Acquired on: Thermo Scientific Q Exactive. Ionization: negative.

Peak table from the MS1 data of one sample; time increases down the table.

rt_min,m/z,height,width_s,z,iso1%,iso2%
3.45,186.104,2.4e5,177,-,-,-
3.45,78.919,3.4e4,89,-,-,-
3.46,140.994,5.8e4,59,-,-,-
3.46,176.984,3.5e4,39,-,-,-
3.46,283.164,2.9e4,18,-,-,-
3.47,171.139,1.8e5,114,-,-,-
3.47,326.188,6.6e4,58,-,-,-
3.47,83.050,3.8e4,5,-,-,-
3.48,115.077,2.5e5,95,-,-,-
3.48,322.069,3.0e4,21,-,-,-
3.49,80.917,3.9e4,89,-,-,-
3.49,163.076,2.9e4,76,-,-,-
3.50,157.006,4.0e4,42,-,-,-
3.50,196.011,3.2e4,29,-,-,-
3.51,211.134,5.1e4,79,-,-,-
3.51,135.030,3.3e4,4,-,-,-
3.53,185.155,5.3e4,93,-,-,-
3.56,199.170,2.4e5,83,-,-,-
3.56,142.925,3.6e4,30,-,-,-
3.57,141.070,1.8e5,8,-,-,-
3.57,150.039,8.3e4,27,-,-,-
3.57,230.047,6.7e4,23,-,-,-
3.57,72.009,3.1e4,145,-,-,-
3.59,253.086,1.2e5,34,-,-,-
3.60,143.108,2.4e5,100,-,-,-
3.60,294.094,3.3e4,28,-,-,-
3.62,149.061,4.8e4,143,-,-,-
3.63,120.988,3.4e4,15,-,-,-
3.64,124.052,1.3e5,11,-,-,-
3.64,164.058,9.2e4,16,-,-,-
3.66,140.963,1.9e5,2,-,-,-
3.66,241.156,4.3e4,30,-,-,-
3.67,120.035,3.0e5,178,-,-,-
3.67,130.071,2.8e4,12,-,-,-
3.69,130.039,7.0e4,4,-,-,-
3.70,141.071,1.9e5,5,-,-,-
3.71,124.052,1.4e5,13,-,-,-
3.72,130.040,2.6e5,3,-,-,-
3.73,114.936,1.5e5,6,-,-,-
3.73,83.050,4.2e4,3,-,-,-
3.73,246.981,3.8e4,29,-,-,-
3.73,182.921,2.8e4,21,-,-,-
3.74,140.964,2.0e5,7,-,-,-
3.74,83.001,6.5e4,15,-,-,-
3.75,204.971,3.7e4,35,-,-,-
3.75,269.964,3.5e4,22,-,-,-
3.76,130.134,2.1e5,6,-,-,-
3.76,141.070,2.0e5,8,-,-,-
3.76,140.963,1.5e5,3,-,-,-
3.77,129.092,1.1e5,92,-,-,-
3.79,165.034,4.9e4,27,-,-,-
3.79,164.000,4.8e4,67,-,-,-
3.80,79.957,2.8e5,13,-,-,-
3.82,250.145,3.5e4,164,-,-,-
3.84,310.997,6.3e4,32,-,-,-
3.85,114.936,1.5e5,4,-,-,-
3.85,245.043,1.4e5,30,-,-,-
3.86,257.103,3.3e4,8,-,-,-
3.86,341.979,3.0e4,9,-,-,-
3.87,176.093,1.4e5,23,-,-,-
3.87,418.001,1.1e5,18,-,-,-
3.87,521.033,6.7e4,9,-,-,-
3.87,543.015,6.5e4,11,-,-,-
3.87,127.007,4.4e4,11,-,-,-
3.87,111.947,4.8e4,18,-,-,-
3.87,179.989,3.3e4,23,-,-,-
3.87,396.018,2.9e4,12,-,-,-
3.88,125.007,3.1e5,14,-,-,-
3.88,150.023,1.5e5,10,-,-,-
3.88,122.025,8.8e4,68,-,-,-
3.88,187.003,4.4e4,12,-,-,-
3.88,499.051,4.1e4,8,-,-,-
3.88,137.987,3.4e4,15,-,-,-
3.89,114.936,1.6e5,5,-,-,-
3.89,251.018,3.8e4,11,-,-,-
3.90,141.071,2.1e5,4,-,-,-
3.90,130.135,1.2e5,10,-,-,-
3.90,106.981,9.9e4,13,-,-,-
3.90,84.009,5.0e4,180,-,-,-
3.90,180.144,3.3e4,14,-,-,-
3.91,125.004,1.3e5,15,-,-,-
3.91,120.018,3.3e4,16,-,-,-
3.92,93.035,8.9e4,125,-,-,-
3.93,140.964,2.3e5,9,-,-,-
3.93,83.001,5.9e4,7,-,-,-
3.93,81.953,5.0e4,13,-,-,-
3.93,564.997,4.9e4,14,-,-,-
3.93,208.025,4.0e4,43,-,-,-
3.94,103.004,1.6e5,57,-,-,-
3.94,353.007,3.5e4,30,-,-,-
3.95,119.050,6.0e4,40,-,-,-
3.96,183.005,3.2e5,41,-,-,-
3.96,180.030,9.2e4,41,-,-,-
3.96,83.050,3.0e4,7,-,-,-
3.97,164.035,2.2e5,43,-,-,-
3.97,114.936,1.6e5,4,-,-,-
3.98,187.072,4.9e4,14,-,-,-
3.98,327.063,4.2e4,30,-,-,-
3.98,457.993,2.8e4,20,-,-,-
3.99,138.020,2.8e5,177,-,-,-
3.99,141.070,2.2e5,7,-,-,-
3.99,376.968,3.2e4,36,-,-,-
3.99,108.022,3.0e4,55,-,-,-
4.01,116.112,4.0e4,8,-,-,-
4.03,123.963,2.7e5,9,-,-,-
4.03,119.934,3.0e4,15,-,-,-
4.04,163.040,6.2e4,51,-,-,-
4.05,114.936,1.7e5,4,-,-,-
4.05,211.000,1.3e5,37,-,-,-
4.05,183.992,3.4e4,105,-,-,-
4.06,140.963,2.4e5,6,-,-,-
4.08,262.070,7.7e4,40,-,-,-
4.10,114.936,2.0e5,8,-,-,-
4.10,130.135,5.7e4,21,-,-,-
4.11,148.906,8.9e4,14,-,-,-
4.16,141.071,2.6e5,8,-,-,-
4.16,167.016,5.3e4,26,-,-,-
4.19,168.013,1.4e5,29,-,-,-
4.19,148.906,9.0e4,2,-,-,-
4.20,141.070,2.7e5,3,-,-,-
4.20,154.051,2.9e4,12,-,-,-
4.22,161.936,4.5e4,63,-,-,-
4.23,140.964,2.7e5,7,-,-,-
4.23,159.939,1.0e5,63,-,-,-
4.23,225.052,3.5e4,19,-,-,-
4.25,114.936,2.1e5,4,-,-,-
4.25,151.023,4.1e4,26,-,-,-
4.25,118.970,2.9e4,16,-,-,-
4.26,222.016,2.0e5,36,-,-,-
4.26,182.920,5.5e4,18,-,-,-
4.27,116.031,1.5e5,6,-,-,-
4.27,172.958,6.2e4,55,-,-,-
4.28,253.031,8.5e4,29,-,-,-
4.29,120.987,3.9e4,13,-,-,-
4.31,140.963,2.6e5,5,-,-,-
4.33,142.998,2.8e4,34,-,-,-
4.34,222.096,7.0e4,16,-,-,-
4.34,226.019,5.2e4,29,-,-,-
4.34,207.990,3.5e4,49,-,-,-
4.34,122.035,3.4e4,173,-,-,-
4.35,210.016,6.9e4,26,-,-,-
4.35,193.025,3.7e4,21,-,-,-
4.35,83.050,3.0e4,11,-,-,-
4.36,119.947,5.4e4,32,-,-,-
4.36,221.100,3.8e4,15,-,-,-
4.36,156.060,3.5e4,74,-,-,-
4.36,141.092,2.9e4,12,-,-,-
4.37,164.042,1.9e5,42,-,-,-
4.37,277.129,1.5e5,36,-,-,-
4.37,95.025,9.8e4,177,-,-,-
4.37,101.981,4.4e4,35,-,-,-
4.37,195.077,4.3e4,23,-,-,-
4.37,196.025,3.8e4,24,-,-,-
4.37,331.140,3.5e4,9,-,-,-
4.37,137.987,3.3e4,24,-,-,-
4.37,139.040,3.0e4,82,-,-,-
4.38,146.025,6.2e4,131,-,-,-
4.38,191.020,5.8e4,24,-,-,-
4.38,161.885,5.5e4,12,-,-,-
4.38,303.145,4.9e4,28,-,-,-
4.38,224.031,3.5e4,17,-,-,-
4.38,245.139,3.2e4,26,-,-,-
4.38,185.093,3.2e4,11,-,-,-
4.38,140.035,3.1e4,45,-,-,-
4.38,387.202,3.0e4,8,-,-,-
4.38,130.040,3.0e4,37,-,-,-
4.39,123.057,1.3e5,134,-,-,-
4.39,305.161,9.2e4,11,-,-,-
4.39,165.030,8.8e4,11,-,-,-
4.39,243.124,8.5e4,48,-,-,-
4.39,178.089,6.2e4,11,-,-,-
4.39,148.041,5.8e4,42,-,-,-
4.39,281.108,4.8e4,16,-,-,-
4.39,127.015,4.3e4,37,-,-,-
4.39,419.229,3.9e4,11,-,-,-
4.39,257.103,3.8e4,17,-,-,-
4.39,127.007,3.7e4,9,-,-,-
4.39,389.218,3.1e4,6,-,-,-
4.40,140.964,2.9e5,5,-,-,-
4.40,114.936,2.3e5,16,-,-,-
4.40,166.014,2.2e5,42,-,-,-
4.40,137.991,6.7e4,14,-,-,-
4.40,137.061,5.9e4,9,-,-,-
4.40,321.155,5.5e4,10,-,-,-
4.40,139.015,5.3e4,17,-,-,-
4.40,379.197,4.8e4,9,-,-,-
4.40,167.071,4.8e4,91,-,-,-
4.40,85.004,4.8e4,36,-,-,-
4.40,139.051,3.8e4,40,-,-,-
4.40,118.030,3.7e4,179,-,-,-
4.40,287.150,3.6e4,13,-,-,-
4.40,235.119,3.2e4,17,-,-,-
4.41,155.071,2.5e5,12,-,-,-
4.41,117.056,1.7e5,102,-,-,-
4.41,265.075,1.3e5,88,-,-,-
4.41,125.004,1.0e5,13,-,-,-
4.41,147.066,7.0e4,19,-,-,-
4.41,275.150,6.5e4,14,-,-,-
4.41,83.001,6.4e4,18,-,-,-
4.41,111.045,6.0e4,136,-,-,-
4.41,152.035,5.2e4,127,-,-,-
4.41,361.187,5.2e4,11,-,-,-
4.41,87.020,5.1e4,15,-,-,-
4.41,212.031,4.1e4,11,-,-,-
4.41,98.949,4.0e4,144,-,-,-
4.41,163.015,3.5e4,40,-,-,-
4.41,345.192,3.2e4,10,-,-,-
4.41,109.030,2.9e4,27,-,-,-
4.42,198.075,2.8e5,28,-,-,-
4.42,97.066,2.1e5,19,-,-,-
4.42,127.040,1.4e5,177,-,-,-
4.42,203.092,1.1e5,43,-,-,-
4.42,217.108,1.1e5,11,-,-,-
4.42,187.003,1.1e5,9,-,-,-
4.42,103.025,9.3e4,41,-,-,-
4.42,317.161,8.9e4,15,-,-,-
4.42,102.020,8.8e4,10,-,-,-
4.42,163.024,8.6e4,10,-,-,-
4.42,273.134,7.9e4,45,-,-,-
4.42,333.156,7.5e4,13,-,-,-
4.42,289.129,7.3e4,22,-,-,-
4.42,136.040,6.4e4,126,-,-,-
4.42,331.176,5.5e4,13,-,-,-
4.42,299.150,5.5e4,9,-,-,-
4.42,183.037,5.5e4,14,-,-,-
4.42,239.060,5.2e4,119,-,-,-
4.42,261.134,5.1e4,12,-,-,-
4.42,315.145,5.0e4,12,-,-,-
4.42,133.992,5.0e4,14,-,-,-
4.42,176.984,4.7e4,23,-,-,-
4.42,319.140,4.1e4,9,-,-,-
4.42,357.192,4.0e4,9,-,-,-
4.42,421.244,3.9e4,10,-,-,-
4.42,224.166,3.2e4,8,-,-,-
4.42,346.260,3.2e4,10,-,-,-
4.42,146.054,3.2e4,41,-,-,-
4.42,205.004,3.2e4,4,-,-,-
4.42,219.124,3.1e4,8,-,-,-
4.42,327.181,3.1e4,8,-,-,-
4.42,197.082,3.1e4,33,-,-,-
4.42,321.192,3.1e4,9,-,-,-
4.42,225.113,3.0e4,20,-,-,-
4.43,141.070,2.9e5,4,-,-,-
4.43,138.988,2.5e5,25,-,-,-
4.43,143.991,2.4e5,13,-,-,-
4.43,259.119,2.4e5,38,1,14,-
4.43,113.061,2.3e5,15,-,-,-
4.43,177.077,1.6e5,21,-,-,-
4.43,159.887,1.6e5,13,-,-,-
4.43,190.036,1.6e5,10,-,-,-
4.43,169.087,1.2e5,183,-,-,-
4.43,215.051,1.1e5,14,-,-,-
4.43,459.327,9.8e4,12,1,30,-
4.43,291.145,8.6e4,37,-,-,-
4.43,241.108,7.8e4,9,-,-,-
4.43,335.171,6.4e4,15,-,-,-
4.43,347.171,6.3e4,14,-,-,-
4.43,83.049,6.2e4,31,-,-,-
4.43,301.166,6.2e4,16,-,-,-
4.43,375.202,5.9e4,9,-,-,-
4.43,201.049,4.8e4,9,-,-,-
4.43,391.197,4.8e4,12,-,-,-
4.43,199.009,4.6e4,17,-,-,-
4.43,349.187,4.4e4,31,-,-,-
4.43,121.072,4.1e4,43,-,-,-
4.43,154.051,3.9e4,22,-,-,-
4.43,120.018,3.9e4,20,-,-,-
4.43,359.171,3.9e4,9,-,-,-
4.43,236.096,3.7e4,18,-,-,-
4.43,170.082,3.7e4,19,-,-,-
4.43,196.011,3.6e4,12,-,-,-
4.43,155.108,3.6e4,33,-,-,-
4.43,271.119,3.5e4,20,-,-,-
4.43,319.176,3.5e4,12,-,-,-
4.43,373.187,3.3e4,14,-,-,-
4.43,151.076,3.3e4,13,-,-,-
4.43,239.129,3.3e4,5,-,-,-
4.43,259.155,3.3e4,6,-,-,-
4.43,152.919,3.1e4,5,-,-,-
4.43,195.103,2.9e4,12,-,-,-
4.44,161.082,1.0e5,33,-,-,-
4.44,184.098,8.1e4,28,-,-,-
4.44,105.955,8.0e4,14,-,-,-
4.44,198.954,6.6e4,10,-,-,-
4.44,150.921,6.3e4,8,-,-,-
4.44,136.017,5.4e4,136,-,-,-
4.44,125.061,5.0e4,138,-,-,-
4.44,168.030,3.9e4,22,-,-,-
4.44,120.017,3.9e4,17,-,-,-
4.44,84.022,3.8e4,19,-,-,-
4.44,153.092,3.7e4,20,-,-,-
4.44,125.014,3.3e4,9,-,-,-
4.44,115.021,3.1e4,23,-,-,-
4.45,135.971,1.9e5,39,-,-,-
4.45,124.991,1.1e5,21,-,-,-
4.45,182.922,8.8e4,26,-,-,-
4.45,110.025,5.8e4,64,-,-,-
4.45,275.114,5.5e4,12,-,-,-
4.45,95.050,5.1e4,15,-,-,-
4.45,230.103,4.7e4,9,-,-,-
4.45,110.036,4.6e4,56,-,-,-
4.45,153.031,4.3e4,30,-,-,-
4.45,118.005,4.1e4,70,-,-,-
4.45,368.156,4.0e4,22,-,-,-
4.45,307.140,3.9e4,27,-,-,-
4.45,161.884,3.9e4,15,-,-,-
4.45,405.213,3.8e4,14,-,-,-
4.45,303.181,3.3e4,6,-,-,-
4.45,186.077,3.2e4,37,-,-,-
4.45,403.234,3.1e4,7,-,-,-
4.45,163.882,2.9e4,6,-,-,-
4.45,185.045,2.9e4,34,-,-,-
4.46,363.203,7.3e4,11,-,-,-
4.46,281.098,5.0e4,11,-,-,-
4.46,141.030,3.3e4,21,-,-,-
4.46,329.161,3.2e4,11,-,-,-
4.46,191.108,3.2e4,94,-,-,-
4.46,352.213,3.2e4,11,-,-,-
4.46,145.971,3.0e4,24,-,-,-
4.46,165.067,2.9e4,83,-,-,-
4.47,200.023,4.0e4,27,-,-,-
4.47,120.988,3.7e4,6,-,-,-
4.47,163.988,3.6e4,31,-,-,-
4.48,116.032,3.1e5,10,-,-,-
4.48,114.056,2.7e5,24,-,-,-
4.48,164.984,6.4e4,47,-,-,-
4.48,158.072,4.2e4,87,-,-,-
4.48,426.198,4.1e4,15,-,-,-
4.49,123.963,3.0e5,11,-,-,-
4.49,148.906,1.7e5,18,-,-,-
4.52,151.023,3.9e4,26,-,-,-
4.53,116.032,1.9e5,9,-,-,-
4.53,123.964,1.7e5,9,-,-,-
4.53,141.035,2.9e4,6,-,-,-
4.54,254.982,9.0e4,26,-,-,-
4.55,182.922,1.1e5,8,-,-,-
4.55,288.014,7.1e4,54,-,-,-
4.57,140.964,3.3e5,9,-,-,-
4.58,141.071,3.4e5,7,-,-,-
4.58,311.975,4.9e4,46,-,-,-
4.61,123.989,6.8e4,55,-,-,-
4.61,123.946,3.5e4,39,-,-,-
4.62,114.936,2.1e5,4,-,-,-
4.62,83.001,3.5e4,7,-,-,-
4.62,120.988,3.3e4,12,-,-,-
4.62,123.859,3.0e4,7,-,-,-
4.63,182.921,1.4e5,5,-,-,-
4.65,269.964,3.9e4,50,-,-,-
4.66,183.992,3.2e4,68,-,-,-
4.68,203.930,2.9e4,36,-,-,-
4.69,182.921,1.5e5,5,-,-,-
4.70,141.071,3.3e5,10,-,-,-
4.71,158.910,2.8e4,13,-,-,-
4.73,222.135,2.6e5,7,1,10,-
4.74,74.024,5.5e4,29,-,-,-
4.75,310.091,5.8e4,13,-,-,-
4.77,121.032,6.0e4,20,-,-,-
4.77,179.919,5.3e4,44,-,-,-
4.77,161.936,3.3e4,51,-,-,-
4.78,167.016,4.2e4,36,-,-,-
4.79,160.935,2.4e5,60,-,-,-
4.81,204.971,5.6e4,39,-,-,-
4.81,140.998,2.9e4,24,-,-,-
4.82,114.936,1.9e5,4,-,-,-
4.82,182.921,1.6e5,12,-,-,-
4.83,158.910,3.6e4,10,-,-,-
4.84,123.946,3.2e4,8,-,-,-
4.85,141.070,3.1e5,4,-,-,-
4.85,121.073,3.5e4,14,-,-,-
4.86,120.988,3.3e4,4,-,-,-
4.88,116.032,5.1e4,6,-,-,-
4.90,140.963,3.2e5,3,-,-,-
4.90,204.970,6.1e4,4,-,-,-
4.91,114.936,1.9e5,11,-,-,-
4.91,168.013,9.0e4,38,-,-,-
4.94,185.157,6.0e4,4,-,-,-
4.94,116.112,3.8e4,10,-,-,-
4.94,158.910,3.4e4,17,-,-,-
4.95,248.196,4.3e4,5,-,-,-
4.96,182.921,1.7e5,8,-,-,-
4.96,103.025,4.8e4,17,-,-,-
4.97,140.963,3.1e5,4,-,-,-
4.98,246.056,5.7e4,24,-,-,-
4.99,204.970,5.7e4,5,-,-,-
5.00,145.030,3.4e4,28,-,-,-
5.01,141.071,3.0e5,5,-,-,-
5.01,261.067,5.1e4,29,-,-,-
5.01,121.072,3.7e4,42,-,-,-
5.01,91.031,3.1e4,18,-,-,-
5.04,140.963,2.9e5,3,-,-,-
5.08,293.176,1.3e5,150,-,-,-
5.08,248.196,4.6e4,15,-,-,-
5.09,274.068,5.0e4,30,-,-,-
5.10,148.906,1.4e5,23,-,-,-
5.10,213.015,6.3e4,42,-,-,-
5.10,134.036,2.9e4,34,-,-,-
5.11,114.936,2.4e5,5,-,-,-
5.11,182.922,1.9e5,5,-,-,-
5.11,173.956,9.9e4,64,-,-,-
5.11,247.948,4.1e4,5,-,-,-
